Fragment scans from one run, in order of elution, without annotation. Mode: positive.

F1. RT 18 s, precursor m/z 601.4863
mass;rel_int
95.1336;339
114.0790;344
133.8264;345
140.0050;320
146.9686;324
169.9605;349
193.8723;357
197.0117;2090
198.9910;607
201.8284;340
213.0068;2145
214.9860;3936
229.0016;10000
230.9810;587
232.9965;1664
247.0121;1956
267.0898;341
292.2283;383
299.0794;413
352.8955;325
431.4276;385
433.8173;327
444.5117;355
447.3478;364
468.7832;327
476.2096;407
489.2045;386
601.4875;460

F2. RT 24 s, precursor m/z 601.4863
mass;rel_int
71.9513;304
83.0493;450
185.8667;373
197.0118;536
213.0068;2646
214.9860;3652
229.0017;10000
232.9966;1714
247.0120;2495
248.9913;1148
364.3866;312
401.2541;318
406.7579;363
410.9189;314
411.1197;313
502.0614;346
507.0285;402
591.6546;342

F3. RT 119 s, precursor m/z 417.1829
mass;rel_int
203.0650;10000
205.0808;318
249.1068;1166
265.1039;1609
341.1568;2405

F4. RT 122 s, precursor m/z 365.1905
mass;rel_int
127.0726;2900
139.0726;4297
141.0883;1823
151.0727;3948
153.0883;4985
163.0726;1439
165.0883;9541
177.0884;1138
181.0832;3076
183.0988;2593
195.0988;10000
207.0990;1140
227.1252;2297
233.1283;1503
239.1250;2686
301.1373;2451
333.1638;2404
365.1906;8335

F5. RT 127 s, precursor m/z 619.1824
mass;rel_int
227.0240;1160
355.0977;10000
359.0660;551
456.1673;309
487.1396;7466
552.6238;310
555.8037;309
613.5790;325
619.1821;1337

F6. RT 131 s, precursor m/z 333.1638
mass;rel_int
141.0882;4797
153.0883;10000
165.0883;5571
181.0831;6206
193.0831;1582
333.1638;1807

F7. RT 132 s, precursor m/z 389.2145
mass;rel_int
237.1092;5220
269.1348;311
281.1350;510
313.1609;10000
357.1879;553
389.2141;1714

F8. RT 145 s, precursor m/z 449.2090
mass;rel_int
173.0548;1727
205.0809;1954
237.1072;1364
249.1070;10000
297.1302;673
359.1678;309
373.1834;1207
387.1728;5737

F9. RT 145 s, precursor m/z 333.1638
mass;rel_int
141.0884;4365
153.0884;10000
165.0885;5737
181.0834;6167
193.0834;1614
333.1641;1815

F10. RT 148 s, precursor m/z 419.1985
mass;rel_int
149.0546;388
161.0546;947
249.1068;1625
261.1067;789
281.1327;1857
293.1327;10000

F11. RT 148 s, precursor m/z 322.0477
mass;rel_int
278.0213;1813
308.0316;10000
322.0477;8438

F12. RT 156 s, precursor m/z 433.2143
mass;rel_int
91.9269;400
114.8729;347
116.0137;390
141.0959;346
161.0547;1118
193.0807;1243
201.9209;324
205.0809;2705
207.0965;360
219.0966;2266
233.0757;319
249.1069;7192
251.1225;692
263.0861;1832
263.1224;10000
275.0858;1312
277.1014;544
284.3476;320
307.1119;565
311.8835;315
362.8023;321
375.4196;379
383.9640;327
384.4018;316
396.9426;330
400.4489;323
420.3983;374
420.8678;373

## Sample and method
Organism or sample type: Methanobacterium
Instrument: Q-Exactive
Run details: method: Q-Exactive, MS2 high resolution; treatment: unlabelled
Study: Methanobacter - Natural Product screen
